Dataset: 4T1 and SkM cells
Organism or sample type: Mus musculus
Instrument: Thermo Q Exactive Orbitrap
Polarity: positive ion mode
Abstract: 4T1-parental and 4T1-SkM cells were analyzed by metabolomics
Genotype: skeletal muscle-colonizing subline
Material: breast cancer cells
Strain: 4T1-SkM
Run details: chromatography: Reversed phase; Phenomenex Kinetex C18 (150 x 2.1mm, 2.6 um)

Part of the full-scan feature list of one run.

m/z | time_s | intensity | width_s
108.023 | 106 | 1.0e5 | 7
155.994 | 106 | 9.5e4 | 7
202.509 | 106 | 9.4e4 | 6
124.956 | 106 | 8.5e4 | 5
188.979 | 106 | 7.5e4 | 4
125.964 | 106 | 6.3e4 | 8
143.959 | 106 | 6.2e4 | 7
95.044 | 106 | 6.0e4 | 7
164.067 | 106 | 5.9e4 | 4
140.951 | 106 | 5.8e4 | 6
261.465 | 106 | 5.6e4 | 3
196.993 | 106 | 5.3e4 | 5
172.152 | 106 | 5.2e4 | 67
131.022 | 106 | 4.9e4 | 3
211.132 | 106 | 4.8e4 | 4
125.972 | 106 | 4.3e4 | 10
236.957 | 106 | 3.9e4 | 4
187.126 | 106 | 3.8e4 | 3
171.959 | 106 | 3.7e4 | 2
331.915 | 106 | 3.6e4 | 3
215.125 | 106 | 4.1e5 | 1
178.991 | 106 | 4.0e5 | 5
226.012 | 106 | 4.0e5 | 4
110.522 | 106 | 3.9e5 | 4
208.039 | 106 | 3.6e5 | 4
259.165 | 106 | 3.4e5 | 1
238.201 | 106 | 2.5e5 | 1
174.957 | 106 | 2.5e5 | 4
153.091 | 106 | 2.5e5 | 2
166.991 | 106 | 2.3e5 | 5
125.096 | 106 | 2.2e5 | 2
347.218 | 106 | 2.1e5 | 1
193.143 | 106 | 1.9e5 | 1
176.143 | 106 | 1.7e5 | 4
140.996 | 106 | 1.6e5 | 11
228.007 | 106 | 1.5e5 | 4
143.981 | 106 | 1.4e5 | 5
158.118 | 106 | 1.4e5 | 2
352.166 | 106 | 1.3e5 | 1
167.034 | 106 | 1.1e5 | 2
